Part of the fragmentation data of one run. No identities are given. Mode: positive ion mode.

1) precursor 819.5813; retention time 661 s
tall [over 40%] at m/z 819.581.
short [up to 10%] at m/z 227.201 228.204 229.206 815.626 816.632 817.636.

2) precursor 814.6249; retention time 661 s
tall [over 40%] at m/z 227.201.
medium [10 to 40%] at m/z 228.204 814.625.
short [up to 10%] at m/z 133.085 157.158 177.112 201.184.

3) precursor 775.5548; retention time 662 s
tall [over 40%] at m/z 775.556.
short [up to 10%] at m/z 227.200 228.203 229.206 772.602.

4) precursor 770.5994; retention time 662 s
tall [over 40%] at m/z 227.201.
medium [10 to 40%] at m/z 228.204 770.597.
short [up to 10%] at m/z 201.184.

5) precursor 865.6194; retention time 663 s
tall [over 40%] at m/z 865.620.
short [up to 10%] at m/z 863.605.

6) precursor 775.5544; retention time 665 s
tall [over 40%] at m/z 775.555.
short [up to 10%] at m/z 133.086 227.202 228.204 229.208 771.583 772.510 772.608 773.614.

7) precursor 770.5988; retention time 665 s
tall [over 40%] at m/z 227.201.
medium [10 to 40%] at m/z 228.204 770.598.
short [up to 10%] at m/z 133.086 157.158 177.113.

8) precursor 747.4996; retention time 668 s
tall [over 40%] at m/z 747.500.
short [up to 10%] at m/z 184.076 744.495 744.993 745.531.

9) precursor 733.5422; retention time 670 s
tall [over 40%] at m/z 733.542.
medium [10 to 40%] at m/z 731.528.

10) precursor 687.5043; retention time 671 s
tall [over 40%] at m/z 687.505.
short [up to 10%] at m/z 227.200 228.204 229.207 487.324.

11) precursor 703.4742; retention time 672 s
tall [over 40%] at m/z 703.474.
short [up to 10%] at m/z 700.470 700.962 701.516.

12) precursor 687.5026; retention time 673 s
tall [over 40%] at m/z 687.503.
short [up to 10%] at m/z 133.086 177.112 227.200 228.204 229.205 487.322.

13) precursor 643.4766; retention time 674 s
tall [over 40%] at m/z 643.478.
short [up to 10%] at m/z 133.085 227.200 228.204.

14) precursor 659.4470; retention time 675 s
tall [over 40%] at m/z 659.448.
medium [10 to 40%] at m/z 656.444.
short [up to 10%] at m/z 656.940 657.487 657.940.

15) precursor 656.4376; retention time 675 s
tall [over 40%] at m/z 656.436.
medium [10 to 40%] at m/z 653.460 654.457.

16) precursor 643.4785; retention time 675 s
tall [over 40%] at m/z 643.478.
short [up to 10%] at m/z 227.200 228.204 229.206 443.299.

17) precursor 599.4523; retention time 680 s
tall [over 40%] at m/z 599.452.
short [up to 10%] at m/z 227.201 228.203 229.207 399.272.

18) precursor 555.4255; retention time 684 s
tall [over 40%] at m/z 555.426.
short [up to 10%] at m/z 227.200 228.203 355.246.

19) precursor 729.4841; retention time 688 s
tall [over 40%] at m/z 729.485.
medium [10 to 40%] at m/z 227.199.
short [up to 10%] at m/z 339.323 340.329 592.490 727.515.

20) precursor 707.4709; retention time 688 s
tall [over 40%] at m/z 707.473.
short [up to 10%] at m/z 704.489 704.529.

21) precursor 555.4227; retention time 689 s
tall [over 40%] at m/z 555.423.
short [up to 10%] at m/z 227.201 262.255 263.237 280.264 281.268 298.273 535.491 553.382.

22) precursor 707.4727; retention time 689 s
tall [over 40%] at m/z 707.473.
medium [10 to 40%] at m/z 185.150.

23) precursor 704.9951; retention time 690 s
tall [over 40%] at m/z 701.510 702.522 703.459.

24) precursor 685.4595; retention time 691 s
tall [over 40%] at m/z 685.459.
medium [10 to 40%] at m/z 227.199.
short [up to 10%] at m/z 228.205 309.281.

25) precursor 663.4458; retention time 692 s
tall [over 40%] at m/z 663.447.
short [up to 10%] at m/z 185.153 283.265 661.450.

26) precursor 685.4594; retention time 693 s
tall [over 40%] at m/z 685.460.
medium [10 to 40%] at m/z 227.198.
short [up to 10%] at m/z 228.202 683.787.

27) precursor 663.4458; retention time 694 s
tall [over 40%] at m/z 663.446.
short [up to 10%] at m/z 283.264 661.937.

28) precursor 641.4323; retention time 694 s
tall [over 40%] at m/z 641.434.
short [up to 10%] at m/z 227.200 228.202 283.250.

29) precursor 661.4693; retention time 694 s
tall [over 40%] at m/z 283.264 658.499.
medium [10 to 40%] at m/z 659.510.

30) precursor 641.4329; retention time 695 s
tall [over 40%] at m/z 641.432.
medium [10 to 40%] at m/z 227.200.
short [up to 10%] at m/z 639.427 639.471.

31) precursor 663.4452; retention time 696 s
tall [over 40%] at m/z 663.447.
medium [10 to 40%] at m/z 283.264.
short [up to 10%] at m/z 133.082 311.293 661.581.

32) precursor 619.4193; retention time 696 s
tall [over 40%] at m/z 619.420.
short [up to 10%] at m/z 185.155 613.345 617.407.

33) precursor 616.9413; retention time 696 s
tall [over 40%] at m/z 133.086 177.111 525.406 613.344 614.461.

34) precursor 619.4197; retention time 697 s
tall [over 40%] at m/z 619.418.
short [up to 10%] at m/z 133.087 185.153 614.335.

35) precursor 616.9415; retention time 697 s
tall [over 40%] at m/z 613.337.

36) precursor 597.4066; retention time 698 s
tall [over 40%] at m/z 597.407.
medium [10 to 40%] at m/z 227.200.
short [up to 10%] at m/z 133.084 177.115 228.199 509.413 569.315.

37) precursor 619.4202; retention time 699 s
tall [over 40%] at m/z 619.420.
short [up to 10%] at m/z 185.154 617.398.

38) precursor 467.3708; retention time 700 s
tall [over 40%] at m/z 467.370.
short [up to 10%] at m/z 466.535 467.539.

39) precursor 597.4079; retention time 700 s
tall [over 40%] at m/z 597.407.
short [up to 10%] at m/z 227.202 569.311 595.453.

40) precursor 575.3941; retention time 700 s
tall [over 40%] at m/z 575.394.
short [up to 10%] at m/z 572.703.

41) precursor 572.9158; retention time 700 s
tall [over 40%] at m/z 133.085 481.388 525.291.

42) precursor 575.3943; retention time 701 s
tall [over 40%] at m/z 575.395.
short [up to 10%] at m/z 295.309.

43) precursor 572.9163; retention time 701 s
tall [over 40%] at m/z 481.379.

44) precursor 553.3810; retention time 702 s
tall [over 40%] at m/z 553.381.
medium [10 to 40%] at m/z 227.201.
short [up to 10%] at m/z 550.631 551.634.

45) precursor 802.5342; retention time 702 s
tall [over 40%] at m/z 227.199 802.537.
medium [10 to 40%] at m/z 228.204 255.232.

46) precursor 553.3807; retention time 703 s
tall [over 40%] at m/z 553.381.
medium [10 to 40%] at m/z 227.199.
short [up to 10%] at m/z 465.391 466.389 539.311 550.634 551.627.

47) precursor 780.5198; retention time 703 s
tall [over 40%] at m/z 780.518.
short [up to 10%] at m/z 197.227 255.268.

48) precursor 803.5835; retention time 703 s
tall [over 40%] at m/z 803.582.
short [up to 10%] at m/z 227.203 255.231 801.526 802.050.

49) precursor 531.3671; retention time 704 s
tall [over 40%] at m/z 531.368.

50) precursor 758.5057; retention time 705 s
tall [over 40%] at m/z 758.506.
medium [10 to 40%] at m/z 227.201 228.204.
short [up to 10%] at m/z 184.073 756.519 756.835.

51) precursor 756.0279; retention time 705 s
tall [over 40%] at m/z 227.201.
medium [10 to 40%] at m/z 228.203.
short [up to 10%] at m/z 133.084 177.111 199.170 255.233 273.237.

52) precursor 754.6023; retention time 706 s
tall [over 40%] at m/z 227.200.
medium [10 to 40%] at m/z 228.203 255.230 754.603.
short [up to 10%] at m/z 133.084 177.110 199.168 256.235.

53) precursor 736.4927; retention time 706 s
tall [over 40%] at m/z 736.493.
short [up to 10%] at m/z 227.202.

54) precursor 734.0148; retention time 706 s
tall [over 40%] at m/z 133.087 177.112 197.227 731.555.

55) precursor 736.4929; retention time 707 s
tall [over 40%] at m/z 736.493.
short [up to 10%] at m/z 735.615 735.986.

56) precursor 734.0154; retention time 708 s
tall [over 40%] at m/z 133.085 197.223 255.272 731.514 731.558.

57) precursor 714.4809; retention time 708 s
tall [over 40%] at m/z 714.481.
short [up to 10%] at m/z 227.198 398.322.

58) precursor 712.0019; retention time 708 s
tall [over 40%] at m/z 227.200.
medium [10 to 40%] at m/z 228.205.
short [up to 10%] at m/z 177.114 567.464.

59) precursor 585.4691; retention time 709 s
tall [over 40%] at m/z 585.471.
short [up to 10%] at m/z 326.305 583.453.

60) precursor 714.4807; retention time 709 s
tall [over 40%] at m/z 714.481.
medium [10 to 40%] at m/z 227.200.
short [up to 10%] at m/z 228.204 256.234 711.581.

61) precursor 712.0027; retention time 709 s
tall [over 40%] at m/z 227.201.
medium [10 to 40%] at m/z 228.204.
short [up to 10%] at m/z 133.085 141.161 177.110 185.189 199.170 229.215 255.233.

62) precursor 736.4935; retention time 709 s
tall [over 40%] at m/z 736.495.
short [up to 10%] at m/z 177.109.

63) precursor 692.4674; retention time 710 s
tall [over 40%] at m/z 692.467.
short [up to 10%] at m/z 133.087 177.112 227.200.

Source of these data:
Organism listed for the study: Homo sapiens
Acquired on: maXis
Sample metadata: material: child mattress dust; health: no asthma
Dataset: Mattress Dust
Keywords: asthma
